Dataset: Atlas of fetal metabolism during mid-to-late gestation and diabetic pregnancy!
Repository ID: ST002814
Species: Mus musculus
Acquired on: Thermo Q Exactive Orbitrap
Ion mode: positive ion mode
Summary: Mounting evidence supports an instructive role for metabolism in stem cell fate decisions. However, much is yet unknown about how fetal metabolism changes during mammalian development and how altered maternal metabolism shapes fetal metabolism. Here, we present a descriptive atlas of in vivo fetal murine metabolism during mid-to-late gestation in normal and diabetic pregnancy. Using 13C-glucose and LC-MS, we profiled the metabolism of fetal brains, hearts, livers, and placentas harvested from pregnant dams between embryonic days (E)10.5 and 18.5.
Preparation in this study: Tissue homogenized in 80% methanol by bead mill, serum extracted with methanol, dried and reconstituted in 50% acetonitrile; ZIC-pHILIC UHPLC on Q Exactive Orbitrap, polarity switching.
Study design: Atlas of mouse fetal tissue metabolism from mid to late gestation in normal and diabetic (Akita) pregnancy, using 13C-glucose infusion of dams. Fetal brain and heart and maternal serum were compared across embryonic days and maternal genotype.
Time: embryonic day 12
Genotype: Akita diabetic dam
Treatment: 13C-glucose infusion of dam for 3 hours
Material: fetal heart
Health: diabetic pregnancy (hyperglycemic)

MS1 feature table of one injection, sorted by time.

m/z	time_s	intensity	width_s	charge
276.0535	985	5.1e3	58	-
230.1744	985	5.0e3	99	-
197.0166	989	5.2e4	215	-
198.0008	989	2.6e4	208	-
297.9595	989	2.0e4	215	-
165.0673	989	1.5e4	439	-
219.9708	989	7.5e3	184	-
137.1324	989	6.7e3	360	-
118.0500	989	6.0e3	68	-
394.1883	989	5.1e3	27	-
263.9601	989	4.5e3	48	-
272.0324	989	4.3e3	37	-
154.9900	992	1.6e4	260	-
260.9972	992	9.8e3	209	-
274.9434	992	7.8e3	246	-
418.8920	992	6.3e3	177	-
384.9046	992	5.9e3	123	-
178.9028	992	5.8e3	58	-
375.9366	992	5.5e3	38	-
314.1785	992	5.4e3	88	-
232.1903	992	5.1e3	51	-
135.0803	992	4.9e3	27	-
153.0505	992	4.7e3	85	-
212.0640	996	4.0e4	17	-
212.0505	996	1.9e4	58	-
197.0085	996	1.3e4	283	-
247.9824	996	1.3e4	188	-
174.0008	996	1.3e4	208	-
221.0168	996	1.2e4	222	-
351.9365	996	9.0e3	198	-
187.1326	996	5.1e3	31	-
205.1181	996	4.9e3	58	-
156.9453	996	4.6e3	41	-
188.0267	996	4.6e3	34	-
388.1956	996	4.4e3	58	-
187.1439	996	4.0e3	37	-
258.1191	999	3.4e4	51	-
212.1159	999	1.8e4	41	-
274.9930	999	1.3e4	198	-
156.0025	999	9.9e3	140	-
175.9898	999	5.6e3	113	-
252.0482	999	5.5e3	65	-
129.0658	999	4.8e3	72	-
277.9569	999	4.1e3	44	-
166.0496	999	3.9e3	31	-
212.1206	1002	1.4e4	68	-
300.9228	1002	7.8e3	184	-
251.0541	1002	6.1e3	205	-
123.0071	1002	5.8e3	136	-
269.0040	1002	5.4e3	116	-
259.9623	1002	5.2e3	188	-
212.9855	1002	5.1e3	51	-
110.0603	1002	4.7e3	44	-
212.0147	1006	2.2e4	34	-
450.0097	1006	7.6e3	209	-
216.0477	1006	7.3e3	195	-
217.0069	1006	4.7e3	75	-
233.9672	1009	6.0e3	164	-
141.0507	1013	3.2e4	446	-
198.0167	1013	6.0e3	185	-
212.1384	1016	1.9e4	27	-
120.0237	1016	1.0e4	221	-
203.9934	1016	7.2e3	185	-
100.0396	1016	5.4e3	99	-
94.0656	1016	4.2e3	24	-
219.9826	1019	3.8e4	222	-
239.9637	1019	1.2e4	300	-
180.0026	1019	8.3e3	188	-
514.4818	1019	6.0e3	222	-
174.0132	1019	5.7e3	82	-
234.0893	1019	4.7e3	92	-
275.0577	1019	4.6e3	82	-
205.1180	1019	4.4e3	17	-
212.1287	1023	6.7e4	99	1
212.0119	1023	3.3e4	24	-
212.1786	1023	2.9e4	24	1
273.9593	1023	2.7e4	208	-
173.0167	1023	1.3e4	184	-
245.0196	1023	8.7e3	185	-
254.0630	1023	8.2e3	198	-
139.0752	1023	4.9e3	75	-
219.9888	1023	4.8e3	44	-
300.1941	1023	4.7e3	24	-
258.9282	1023	4.6e3	99	-
178.9684	1026	1.6e4	146	-
212.0779	1026	1.5e4	58	-
250.9938	1026	1.3e4	191	-
212.0659	1026	1.2e4	27	-
279.0926	1026	4.6e3	47	-
124.0411	1030	8.2e3	81	-
447.3455	1030	5.1e3	48	-
143.0394	1033	1.2e5	280	-
119.0397	1033	7.2e4	235	-
215.9731	1033	2.4e4	184	-
102.0132	1033	6.8e3	167	-
227.1999	1033	4.3e3	58	-
212.1266	1036	6.2e4	31	-
212.0586	1036	5.5e4	31	-
195.9825	1036	2.7e4	215	-
199.9957	1036	2.2e4	211	-
294.0554	1036	1.3e4	205	-
196.9666	1036	1.0e4	194	-
374.9026	1036	7.7e3	198	-
314.0486	1036	7.5e3	300	-
359.9211	1036	6.3e3	150	-
143.0483	1036	5.3e3	157	-
223.0500	1036	5.2e3	37	-
340.0285	1040	1.1e4	310	-
220.9191	1040	7.1e3	208	-
224.9409	1040	6.4e3	119	-
191.1275	1040	4.8e3	24	-
356.0052	1043	1.6e4	306	-
212.0759	1043	1.5e4	122	-
198.9615	1043	1.4e4	177	-
144.0428	1043	5.9e3	99	-
142.0054	1047	3.1e4	229	-
340.9149	1047	1.3e4	211	-
299.2574	1047	5.1e3	85	-
104.0824	1047	5.0e3	41	-
115.0948	1047	4.7e3	65	-
296.9255	1050	1.9e4	194	-
200.9505	1050	8.5e3	99	-
536.1638	1050	5.2e3	116	-
244.9400	1050	4.7e3	34	-
306.9278	1054	1.0e4	92	-
395.9974	1054	9.5e3	92	-
214.9389	1054	9.1e3	122	-
238.8980	1054	7.0e3	51	-
220.9370	1054	5.4e3	27	-
138.0548	1054	5.3e3	47	-
166.0861	1054	5.0e3	173	-
218.9482	1057	3.2e4	150	-
212.1113	1057	1.1e4	57	-
406.8866	1057	1.1e4	64	-
260.9113	1057	9.7e3	95	-
278.9274	1057	6.5e3	105	-
78.9562	1057	5.6e3	109	-
240.9182	1057	4.7e3	58	-
321.9120	1057	4.4e3	58	-
120.9723	1060	5.0e4	303	1
212.0331	1060	3.0e4	323	-
136.9497	1060	2.5e4	218	-
362.8971	1060	1.2e4	115	-
126.0526	1060	1.1e4	232	-
281.9448	1060	7.5e3	174	-
160.9298	1060	5.9e3	34	-
189.1230	1060	5.3e3	61	-
376.0167	1060	4.9e3	40	-
162.9288	1064	4.6e4	313	-
334.0477	1064	7.9e3	68	-
240.9428	1064	7.2e3	40	-
146.9254	1064	5.7e3	30	-
328.8827	1064	5.3e3	20	-
260.8793	1064	4.9e3	27	-
166.9747	1067	2.1e4	320	-
262.9380	1067	1.2e4	129	-
218.8951	1067	9.8e3	239	-
143.0701	1067	6.6e3	242	-
180.1469	1067	6.5e3	37	-
162.0451	1067	5.7e3	78	-
118.0057	1067	5.7e3	58	-
186.9438	1070	9.6e4	61	1
256.0584	1070	6.8e4	326	1
144.9272	1070	6.5e4	58	-
164.9298	1070	5.1e4	61	-
203.9555	1070	4.0e4	317	-
228.9505	1070	3.0e4	64	-
280.9108	1070	1.5e4	44	-
328.9095	1070	1.2e4	51	-
158.1429	1070	9.4e3	24	-
380.0203	1070	7.4e3	212	-
244.9021	1070	7.3e3	37	-
266.9217	1070	7.1e3	44	-
369.2518	1070	7.1e3	34	-
306.9141	1070	6.3e3	30	-
238.9542	1070	5.5e3	27	-
384.8785	1070	4.8e3	13	-
202.9213	1074	1.1e5	54	-
140.9713	1074	8.5e4	68	-
180.9637	1074	4.4e4	37	-
296.0508	1074	3.4e4	57	-
212.1760	1074	3.3e4	44	-
184.9610	1074	2.4e4	85	-
340.0404	1074	2.3e4	51	-
212.1359	1074	2.1e4	68	-
264.9330	1074	1.5e4	61	-
212.0542	1074	1.5e4	23	-
212.0691	1074	1.0e4	91	-
284.9197	1074	9.8e3	65	-
252.0246	1074	9.3e3	61	-
306.9018	1074	9.3e3	30	-
255.0686	1074	8.6e3	37	-
158.1716	1074	8.4e3	24	-
188.0269	1074	8.1e3	44	-
161.9986	1074	7.6e3	316	-
304.9254	1074	7.1e3	30	-
294.9221	1074	6.9e3	30	-
122.9699	1074	5.9e3	235	-
128.0818	1074	5.6e3	81	-
204.1594	1074	5.2e3	146	-
159.1014	1074	5.1e3	37	-
139.0752	1074	5.1e3	17	-
135.0803	1074	4.7e3	24	-
326.8833	1074	4.5e3	27	-
226.9360	1077	7.8e4	44	1
268.8927	1077	6.8e4	37	-
206.9431	1077	5.8e4	40	-
250.9325	1077	3.8e4	40	-
308.8850	1077	3.8e4	27	-
184.9197	1077	3.0e4	40	-
362.0222	1077	2.9e4	41	-
186.9116	1077	2.4e4	37	-
226.9038	1077	2.3e4	34	-
250.8912	1077	1.6e4	37	-
158.1865	1077	1.2e4	65	-
312.8915	1077	1.0e4	27	-
204.9223	1077	1.0e4	30	-
290.8835	1077	8.0e3	17	-
378.9040	1077	6.8e3	14	-
270.8936	1077	5.9e3	17	-
187.1325	1077	5.6e3	61	-
484.8942	1081	6.9e4	34	-
292.9075	1081	6.4e4	31	1
212.1304	1081	4.3e4	24	-
358.8791	1081	3.9e4	24	1
312.9066	1081	3.7e4	24	-
374.8564	1081	2.8e4	27	-
398.8719	1081	2.7e4	27	-
356.8964	1081	2.4e4	24	-
402.0149	1081	2.0e4	27	-
286.9276	1081	1.9e4	27	-
424.0224	1081	1.5e4	37	-
266.8963	1081	1.4e4	27	-
202.1549	1081	1.3e4	65	-
422.8677	1081	1.0e4	21	-
440.8784	1081	1.0e4	17	-
334.8734	1081	6.8e3	30	-
464.8434	1084	2.7e4	24	-
378.8784	1084	2.5e4	24	-
414.8486	1084	1.9e4	24	-
444.8499	1084	1.7e4	24	-
530.8130	1084	1.4e4	13	-
546.7916	1084	1.3e4	20	-
570.8077	1084	1.2e4	20	-
480.8199	1084	1.0e4	17	-
158.1581	1084	8.5e3	54	-
236.1123	1084	5.3e3	92	-
212.0904	1087	6.6e4	14	-
159.1622	1087	1.5e4	58	-
506.8506	1087	1.0e4	17	-
484.8428	1087	8.7e3	13	-
562.8155	1087	8.7e3	14	-
89.1078	1091	8.8e4	267	-
579.8638	1091	2.5e4	31	-
531.8151	1091	8.4e3	17	-
655.8314	1091	7.5e3	28	-
141.1383	1091	7.4e3	51	-
335.1568	1091	5.6e3	44	-
127.0753	1091	5.5e3	160	-
548.8638	1094	1.3e5	38	1
621.8551	1094	5.1e4	31	-
707.8098	1094	1.5e4	24	-
528.8545	1094	1.4e4	28	-
791.7910	1094	1.2e4	24	-
804.7556	1094	1.1e4	35	-
158.1436	1094	9.7e3	48	-
748.3292	1094	9.4e3	28	2
980.2659	1094	8.6e3	21	-
537.8731	1094	8.5e3	28	-
728.8213	1094	7.0e3	17	-
118.0907	1094	5.0e3	68	-
758.8191	1097	6.3e4	28	1
738.8098	1097	5.4e4	35	1
769.8098	1097	5.1e4	28	-
508.8455	1097	4.3e4	38	-
747.8283	1097	4.1e4	31	1
601.8454	1097	3.7e4	35	-
895.7836	1097	3.7e4	28	-
937.7749	1097	3.2e4	28	-
873.8018	1097	2.7e4	28	-
979.7661	1097	2.7e4	28	-
862.8108	1097	2.1e4	35	-
559.8546	1097	2.1e4	31	-
760.7913	1097	2.0e4	31	-
665.8183	1097	1.6e4	28	-
675.3384	1097	1.6e4	28	-
844.7736	1097	1.5e4	28	-
885.2940	1097	1.3e4	28	2
854.2933	1097	1.2e4	24	2
644.3379	1097	9.5e3	24	-
539.8455	1097	8.8e3	24	-
168.9372	1097	8.3e3	28	-
591.3564	1097	8.0e3	24	-
790.3206	1097	7.6e3	28	-
128.9425	1097	7.1e3	21	-
645.8097	1097	6.7e3	28	-
716.8278	1101	1.5e5	35	1
884.7925	1101	9.8e4	31	1
705.8371	1101	5.4e4	31	1
842.8016	1101	5.1e4	28	1
926.7840	1101	5.0e4	28	1
822.7921	1101	4.6e4	35	-
685.8276	1101	4.5e4	35	-
778.8282	1101	4.5e4	38	1
590.8546	1101	4.4e4	31	-
128.9367	1101	4.1e4	28	-
552.8096	1101	3.8e4	35	-
789.8192	1101	3.7e4	28	-
128.9682	1101	3.5e4	21	-
696.8189	1101	2.9e4	28	-
831.8107	1101	2.4e4	28	-
72.0814	1101	2.1e4	297	-
915.7930	1101	2.0e4	28	-
168.9212	1101	1.8e4	21	-
405.1985	1101	1.8e4	41	-
759.3204	1101	1.7e4	28	2
928.7553	1101	1.6e4	28	-
623.8266	1101	1.4e4	31	-
843.3026	1101	1.4e4	28	2
128.9466	1101	1.3e4	31	-
749.8003	1101	1.3e4	28	-
801.3120	1101	1.3e4	28	2
927.2852	1101	1.3e4	24	2
517.8638	1101	1.2e4	28	-
770.3114	1101	1.1e4	24	-
706.3381	1101	1.1e4	24	2
812.3028	1101	1.1e4	24	2
969.2759	1101	1.1e4	21	2
917.7656	1101	1.1e4	24	-
633.3475	1101	1.0e4	31	-
686.3287	1101	9.5e3	21	-
257.0989	1101	9.3e3	28	-
622.3568	1101	8.5e3	24	-
687.8014	1101	6.9e3	28	-
79.6471	1101	6.4e3	21	-
219.0987	1101	6.0e3	21	-
447.3457	1101	5.5e3	21	-
84.0812	1101	5.5e3	109	-
526.8820	1104	1.9e5	38	1
358.9175	1104	1.9e5	31	1
632.8459	1104	1.5e5	35	1
402.8814	1104	1.5e5	38	1
212.9353	1104	1.5e5	24	-
800.8102	1104	1.2e5	35	1
252.9277	1104	1.1e5	28	-
486.8636	1104	1.1e5	38	1
464.8817	1104	1.0e5	38	1
380.8735	1104	1.0e5	38	-
424.8633	1104	9.7e4	38	-
570.8457	1104	8.7e4	38	1
610.8639	1104	8.4e4	38	1
654.8277	1104	8.3e4	35	-
446.8452	1104	8.1e4	38	-
694.8460	1104	7.0e4	38	1
674.8369	1104	6.9e4	31	-
968.7748	1104	6.5e4	28	1
663.8460	1104	5.2e4	31	-
676.8096	1104	5.2e4	35	-
208.9382	1104	5.1e4	38	-
727.8189	1104	5.0e4	28	-
811.8010	1104	4.6e4	28	1
906.7743	1104	4.4e4	31	1
592.8273	1104	4.3e4	38	-
643.8367	1104	4.3e4	31	-
853.7925	1104	4.3e4	28	1
105.0425	1104	3.7e4	31	-
530.8287	1104	3.5e4	35	-
698.7919	1104	3.4e4	38	-
486.8373	1104	3.3e4	38	-
261.1204	1104	3.3e4	267	-
614.8102	1104	3.2e4	35	-
147.9978	1104	3.0e4	24	-
358.8918	1104	2.4e4	35	-
864.7829	1104	2.3e4	28	-
990.7566	1104	2.1e4	28	-
636.7928	1104	2.1e4	31	-
612.8366	1104	2.1e4	31	-
948.7647	1104	2.1e4	28	-
782.7745	1104	2.0e4	35	-
717.3297	1104	1.6e4	28	2
957.7857	1104	1.4e4	21	-
833.7834	1104	1.3e4	24	-
581.8362	1104	1.2e4	28	-
658.7730	1104	1.2e4	31	-
938.2763	1104	1.1e4	21	-
143.9845	1104	9.8e3	28	-
896.2853	1104	9.8e3	21	-
664.3473	1104	9.5e3	24	-
959.7559	1104	9.3e3	21	-
186.9564	1104	8.8e3	17	-
314.9018	1104	7.7e3	28	-
82.0268	1104	7.5e3	17	-
70.3158	1104	6.5e3	21	-
215.0762	1104	5.9e3	14	-
398.8842	1104	5.4e3	21	-
116.0819	1108	7.1e4	45	-
128.9695	1108	5.6e4	17	-
442.8997	1108	5.2e4	38	-
128.9584	1108	3.7e4	24	-
128.9574	1108	3.2e4	21	-
